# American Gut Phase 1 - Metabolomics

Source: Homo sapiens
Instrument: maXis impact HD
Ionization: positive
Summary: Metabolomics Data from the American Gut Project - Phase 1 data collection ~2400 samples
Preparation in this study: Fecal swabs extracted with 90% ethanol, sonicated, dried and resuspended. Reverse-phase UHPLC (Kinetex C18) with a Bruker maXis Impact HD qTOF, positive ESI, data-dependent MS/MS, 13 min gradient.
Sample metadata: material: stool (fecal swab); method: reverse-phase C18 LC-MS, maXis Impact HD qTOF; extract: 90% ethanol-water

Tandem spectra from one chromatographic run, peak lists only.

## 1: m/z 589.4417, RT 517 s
86.0582|21  101.0950|28  115.1089|57  117.0882|100  173.1527|77  175.1313|39  232.1804|18  233.1707|36  339.3270|16  587.4155|52

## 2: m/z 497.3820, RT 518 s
87.0421|6  98.9805|18  111.1136|5  160.0721|6  319.3358|4  494.5643|39  495.2583|4  495.4912|5  495.5716|18  497.3808|100

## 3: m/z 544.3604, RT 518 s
89.0581|6  117.0884|8  199.1649|3  227.2009|37  228.2034|12  255.2318|4  273.1853|5  541.4241|5  542.3778|3  544.3619|100

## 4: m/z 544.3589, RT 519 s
131.0642|5  171.1331|9  227.1998|22  309.2483|5  342.2184|5  409.7742|6  411.8980|9  541.3680|5  541.4097|14  544.3614|100

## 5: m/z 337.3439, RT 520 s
82.9368|7  85.0958|7  110.0983|8  111.1143|10  137.1317|7  163.0772|8  207.1204|7  267.2622|8  321.3096|8  337.3440|100

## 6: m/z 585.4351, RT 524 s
283.2600|5  382.3450|8  465.3922|7  535.0260|7  558.0104|6  582.4604|6  582.5205|15  583.4183|11  583.5162|11  585.4321|100

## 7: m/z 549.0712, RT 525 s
108.0829|11  117.0909|38  146.1121|12  175.1315|34  199.1676|74  227.1987|100  228.2052|11  233.1691|17  255.2278|18  311.2935|20

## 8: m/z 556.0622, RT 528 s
81.0303|6  117.0892|12  118.0916|5  175.1307|8  186.1199|6  215.1476|5  227.1962|6  244.1701|4  553.4089|100  554.4093|29

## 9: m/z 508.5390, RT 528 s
227.1934|10  256.2648|14  257.2625|4  284.2936|8  297.2770|4  311.2973|17  358.7817|5  366.9731|5  504.6877|4  508.5452|100

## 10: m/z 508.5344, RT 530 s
89.0568|48  95.0840|49  133.0850|46  210.1192|45  227.2010|87  235.1918|43  256.2616|100  257.2769|45  272.2454|43  284.2922|82

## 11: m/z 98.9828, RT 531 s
80.9720|10  83.0483|5  98.9821|100

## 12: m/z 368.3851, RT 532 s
99.1151|60  116.1013|100  166.0968|63  166.1597|66  177.1226|77  183.1850|51  200.1955|91  256.2575|49  314.2695|69  349.3265|46

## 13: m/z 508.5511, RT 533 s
121.1015|38  227.2016|100  256.2667|84  282.2814|41  284.2927|44  339.2831|30  403.9211|24  437.3698|29  490.4986|31  506.3656|49

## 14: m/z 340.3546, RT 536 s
85.0990|9  116.1040|7  177.1623|5  210.1023|4  217.1332|4  321.3120|4  322.3192|4  323.1378|4  338.3399|11  340.3564|100

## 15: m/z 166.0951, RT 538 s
84.0428|23  122.0882|6  124.0846|75  125.0669|12  138.0762|5  148.0727|5  166.0954|100

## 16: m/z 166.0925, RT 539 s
83.0594|4  84.0738|4  123.0771|3  124.0843|42  125.0724|5  148.0851|14  149.0729|6  166.0951|100

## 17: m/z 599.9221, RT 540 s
81.0301|36  87.0423|16  89.0576|23  227.1987|62  255.2321|100  293.2097|16  311.2921|21  578.6294|15  597.4305|44  599.9258|66

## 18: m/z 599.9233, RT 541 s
87.0434|51  175.1293|26  178.0994|26  216.1451|34  227.2024|48  255.2290|100  383.2566|27  486.3257|28  591.9028|37  599.9241|28

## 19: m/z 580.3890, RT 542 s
98.9827|3  227.2021|12  228.2027|4  244.1672|4  255.2301|8  282.2766|6  382.3438|7  383.3570|4  577.9173|4  580.3890|100

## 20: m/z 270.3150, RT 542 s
89.0739|5  139.0731|7  148.0888|7  155.0880|4  175.1200|4  230.1382|10  270.3130|100

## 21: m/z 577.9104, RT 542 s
99.0812|46  117.0856|34  140.0787|30  186.1241|39  227.2003|60  255.2326|84  282.2845|47  323.3039|31  575.3858|59  577.9167|100

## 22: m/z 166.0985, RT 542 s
84.0451|3  103.0314|3  124.0462|5  124.0846|50  125.0593|3  125.0893|6  148.0818|4  149.0581|3  166.0955|100

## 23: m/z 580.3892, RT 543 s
117.0922|5  211.2026|5  215.1383|5  227.2021|9  255.2219|5  283.2748|4  577.4057|4  577.9030|9  578.4127|4  580.3892|100

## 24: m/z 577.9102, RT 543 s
115.0721|41  186.1227|62  227.2008|65  244.1651|42  255.2288|53  282.2678|38  324.2834|57  575.3629|62  575.4175|92  577.9109|100

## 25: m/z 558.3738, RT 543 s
87.0428|7  109.0985|7  124.0848|55  125.0878|6  227.1990|12  228.2039|7  255.2309|15  282.2193|6  556.4509|6  558.3760|100

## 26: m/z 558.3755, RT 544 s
124.0854|23  125.0702|6  199.1706|3  227.2026|8  228.1999|7  255.2347|7  391.0917|3  503.3165|3  556.3952|10  558.3719|100

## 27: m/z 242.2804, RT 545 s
85.1023|100  99.1148|39  145.0743|31  161.0809|28  202.1062|33  226.1786|43

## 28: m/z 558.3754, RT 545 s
123.0893|7  124.0835|25  125.0700|8  126.0640|5  199.1673|5  227.2001|9  228.2012|5  555.8973|11  556.3799|5  558.3704|100

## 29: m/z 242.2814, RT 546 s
85.1029|7  137.1328|7  157.0660|8  184.8761|4  205.1858|5  242.2815|100

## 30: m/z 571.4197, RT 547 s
137.1064|7  177.1179|9  202.0927|7  227.2030|12  235.2520|7  568.5730|12  569.3695|7  569.4070|13  569.4568|8  571.4149|100

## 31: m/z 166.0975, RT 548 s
82.9859|3  84.0422|3  123.0811|3  124.0842|54  125.0720|2  125.0879|5  143.9949|3  148.0827|8  150.0589|3  166.0946|100

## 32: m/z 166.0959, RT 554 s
83.0579|4  123.0544|6  123.0820|7  124.0845|100  125.0707|13  125.0890|8  126.1068|5  138.0639|3  166.0973|92

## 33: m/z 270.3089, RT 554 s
85.0987|14  99.1139|4  114.0532|3  207.9436|4  215.1172|7  239.1084|3  270.3127|100

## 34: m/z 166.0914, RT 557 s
84.0418|26  107.0640|7  124.0848|100  124.1484|7  125.0687|30  125.0901|12  141.0530|6  148.0501|5  148.0884|22  149.0724|9

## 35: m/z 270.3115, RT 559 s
85.1029|59  99.1160|78  124.0891|43  148.0663|46  187.1172|100  196.1693|62  229.0890|92  230.1409|68  257.9359|51

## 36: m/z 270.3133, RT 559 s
85.0977|13  104.9878|5  189.0841|3  209.1396|5  228.1173|6  267.9861|4  270.3130|100

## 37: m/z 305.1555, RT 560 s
113.0570|7  166.0957|8  170.0245|5  212.2356|13  303.1323|10  305.1548|100

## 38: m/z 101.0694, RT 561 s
100.0741|11  101.0483|12  101.0696|100  101.5380|3

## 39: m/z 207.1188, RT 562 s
97.0696|8  98.0655|10  124.0838|13  148.0850|28  149.0661|7  164.0854|10  165.1120|100  166.0929|16  189.0755|6  207.1219|65

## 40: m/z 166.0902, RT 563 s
84.0443|4  123.0733|4  124.0849|100  125.0632|4  126.0637|4  148.0829|11

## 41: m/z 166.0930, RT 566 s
83.0577|4  84.0429|20  123.8343|3  124.0853|100  125.0680|9  148.0825|4  150.0855|5  166.0958|100

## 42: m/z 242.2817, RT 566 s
85.0930|9  99.1157|7  118.0037|8  135.0854|7  145.0736|11  215.0842|5  225.1032|7  242.2827|100

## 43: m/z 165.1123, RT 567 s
83.0578|9  124.0851|100  125.0692|7  148.0837|6  165.1100|71

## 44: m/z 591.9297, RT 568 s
109.0728|27  227.2001|41  255.2287|100  309.3326|36  310.3088|42  327.3341|30  588.5504|47  589.4152|28  590.3862|26  590.4213|27

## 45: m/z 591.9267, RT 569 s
200.9244|66  205.1929|38  227.2032|90  284.2647|76  310.3130|66  312.3002|50  588.9379|41  589.3655|76  589.4146|100  591.9229|59

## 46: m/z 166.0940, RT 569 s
84.0447|8  108.0535|5  111.0634|4  123.0531|3  124.0854|79  124.1139|6  125.0670|11  127.0387|3  150.0624|4  166.0957|100

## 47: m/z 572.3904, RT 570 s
117.0856|6  211.1997|6  255.2321|5  283.2641|12  371.2194|5  499.3472|8  569.4830|5  569.8983|6  570.4261|13  572.3883|100

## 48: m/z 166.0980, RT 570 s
80.0483|4  84.0417|6  122.0658|2  124.0850|70  125.0750|7  148.0891|3  166.0950|100

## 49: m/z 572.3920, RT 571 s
219.0729|4  227.1973|7  233.0344|6  283.2628|8  371.3169|4  558.9743|5  569.3297|12  569.4005|10  570.4077|18  572.3891|100

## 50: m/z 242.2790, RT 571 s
85.0994|64  132.0611|82  138.0949|94  175.0374|100  181.9656|73  197.0781|79

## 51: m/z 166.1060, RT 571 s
83.0595|15  84.0415|11  107.0608|6  124.0850|100  125.0736|18  126.0807|5  137.1005|7  148.0499|7  148.0841|12  149.0889|7

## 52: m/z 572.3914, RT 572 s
117.0875|8  125.1290|6  227.1958|11  282.2729|7  283.2531|7  311.3056|8  470.8669|8  569.4073|7  569.4871|8  572.3912|100

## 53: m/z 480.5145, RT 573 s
98.9822|6  124.9353|3  130.1228|2  227.1998|3  256.2601|5  259.9386|2  267.1739|2  289.0588|2  321.2279|2  480.5168|100

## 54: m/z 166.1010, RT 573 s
84.0422|11  123.0905|4  124.0474|4  124.0845|100  125.0694|10  125.0878|4  126.1012|6  148.0852|12  149.0686|10  149.0869|6

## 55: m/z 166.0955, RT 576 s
83.0578|4  84.0416|4  84.0602|2  122.0807|2  124.0842|55  125.0688|3  125.0866|5  148.0790|2  149.0650|2  166.0955|100

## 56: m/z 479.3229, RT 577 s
85.0442|5  98.9832|43  116.9896|5  231.2000|4  267.1676|8  326.1968|5  353.7371|5  397.4202|5  476.4182|6  479.3255|100

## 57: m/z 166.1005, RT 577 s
84.0421|5  84.0556|4  107.0561|5  109.0752|6  121.0725|5  123.0865|7  123.8728|7  124.0839|100  148.0875|7  166.0966|90

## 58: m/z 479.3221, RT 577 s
98.9828|63  116.9901|11  270.3041|10  276.1718|9  311.1363|21  431.3024|8  435.3569|42  461.2092|9  476.2163|8  479.3235|100

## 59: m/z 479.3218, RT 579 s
98.9825|41  116.9909|8  124.9342|8  223.2042|7  267.1669|27  297.8789|10  311.1362|8  332.7673|11  477.4147|8  479.3278|100

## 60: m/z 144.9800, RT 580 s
103.9541|6  104.0418|10  121.9635|100  122.9620|6  123.9651|9  131.9598|20  144.9793|29

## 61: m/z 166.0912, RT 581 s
83.0607|9  84.0405|13  107.0589|5  109.0762|5  124.0844|100  124.1593|3  125.0722|19  125.9796|4  148.0835|11

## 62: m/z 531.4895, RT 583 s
147.1139|8  149.0122|12  197.0605|7  266.2455|9  318.7980|9  337.2251|7  528.9760|8  529.3665|10  529.8607|8  531.4889|100

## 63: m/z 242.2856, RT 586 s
176.1088|6  242.2853|100

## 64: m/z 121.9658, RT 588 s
81.0325|100  107.0567|71

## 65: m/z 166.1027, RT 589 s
123.0903|10  124.0852|100  125.0684|3  125.0873|12  148.0845|4  149.0706|5  150.0619|5

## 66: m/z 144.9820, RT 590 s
103.9573|3  104.0415|3  121.9642|100  131.9606|22  144.9796|35

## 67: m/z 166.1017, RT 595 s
84.0424|10  121.0767|7  123.0787|4  124.0843|100  125.0832|18  126.1030|10  148.0867|12  149.0507|6

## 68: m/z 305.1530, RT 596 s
91.0380|5  91.0522|18  104.0051|7  190.0111|5  192.0639|7  212.2323|14  213.2373|6  260.1411|6  303.1405|11  305.1565|100

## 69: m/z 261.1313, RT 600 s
135.0882|6  149.0584|5  205.1252|11  261.1285|100

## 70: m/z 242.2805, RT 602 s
97.0976|8  142.1573|5  175.0322|4  183.2108|4  197.8118|7  214.1078|4  242.2842|100

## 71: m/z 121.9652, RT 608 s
106.0645|13  121.9674|100

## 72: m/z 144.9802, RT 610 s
121.9643|100  122.9663|2  131.9599|30  144.9784|24

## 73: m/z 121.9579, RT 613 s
98.9450|100

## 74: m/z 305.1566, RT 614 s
87.9770|5  91.0546|5  140.0669|5  151.0110|4  170.0310|6  190.0168|21  212.2219|6  212.2424|5  303.1304|5  305.1549|100

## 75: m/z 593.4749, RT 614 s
168.0314|10  206.0961|5  231.0919|7  329.1947|6  354.8931|11  538.6046|6  590.3910|10  591.3674|15  591.9410|6  593.4710|100

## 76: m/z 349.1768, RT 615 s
141.9743|51  282.9954|43  332.2234|100  333.3162|34  347.1707|45

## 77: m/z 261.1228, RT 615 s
87.9745|8  114.0608|10  150.9765|6  198.1312|7  202.0567|8  203.1608|9  220.9536|9  259.0937|6  261.1266|100

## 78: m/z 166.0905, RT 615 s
120.0779|4  123.0641|3  123.0910|12  124.0551|5  124.0846|100  124.1084|5  147.0904|5  148.0870|8  156.1458|5

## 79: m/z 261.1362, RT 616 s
90.9756|100  159.1007|36  249.0074|28  259.2702|36

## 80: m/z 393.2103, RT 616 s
90.9808|19  147.0072|7  158.9669|7  221.1304|7  226.9490|6  322.9749|9  391.2289|8  391.4257|15  393.2102|100

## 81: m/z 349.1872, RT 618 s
90.9794|9  156.9888|12  308.0710|6  330.0035|6  347.1773|5  347.2658|5  349.1832|100

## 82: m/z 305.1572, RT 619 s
87.9760|11  104.0079|8  132.9877|8  170.0030|8  170.0300|11  190.0172|19  211.1095|10  213.2363|13  303.1351|8  305.1540|100

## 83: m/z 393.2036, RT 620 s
118.0543|8  155.9577|6  191.0117|7  194.1614|7  222.0124|8  226.9424|7  327.0915|10  342.9825|9  391.1925|16  393.2084|100

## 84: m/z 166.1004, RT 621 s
83.0619|9  106.0634|5  123.0877|4  124.0860|100  125.0709|3  148.0864|4  150.0634|5

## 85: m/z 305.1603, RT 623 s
91.0515|28  151.0062|26  155.9667|44  168.0337|80  170.0278|39  190.0152|25  191.0265|27  212.2342|100  303.1414|40  303.3021|29

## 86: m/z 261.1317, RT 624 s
90.9727|6  124.0854|4  125.0369|4  148.0118|4  160.0813|3  178.1237|4  184.8486|2  199.1332|2  243.1281|2  261.1299|100

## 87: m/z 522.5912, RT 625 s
90.9730|9  192.1797|10  226.9465|11  259.1928|12  348.9559|11  479.3236|14  480.3242|19  519.3141|14  520.5913|13  522.5967|100

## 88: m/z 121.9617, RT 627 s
82.0629|11  121.9645|100

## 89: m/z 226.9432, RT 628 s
90.9748|100  158.9608|27  196.0829|5

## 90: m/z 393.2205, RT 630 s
87.9736|60  145.9399|66  158.9638|36  184.8904|53  193.1272|53  242.2809|62  282.9771|38  323.1398|36  344.9833|51  391.1891|100

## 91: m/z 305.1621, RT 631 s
91.0550|19  104.0075|31  151.0108|38  169.0003|19  212.2339|68  303.1407|100
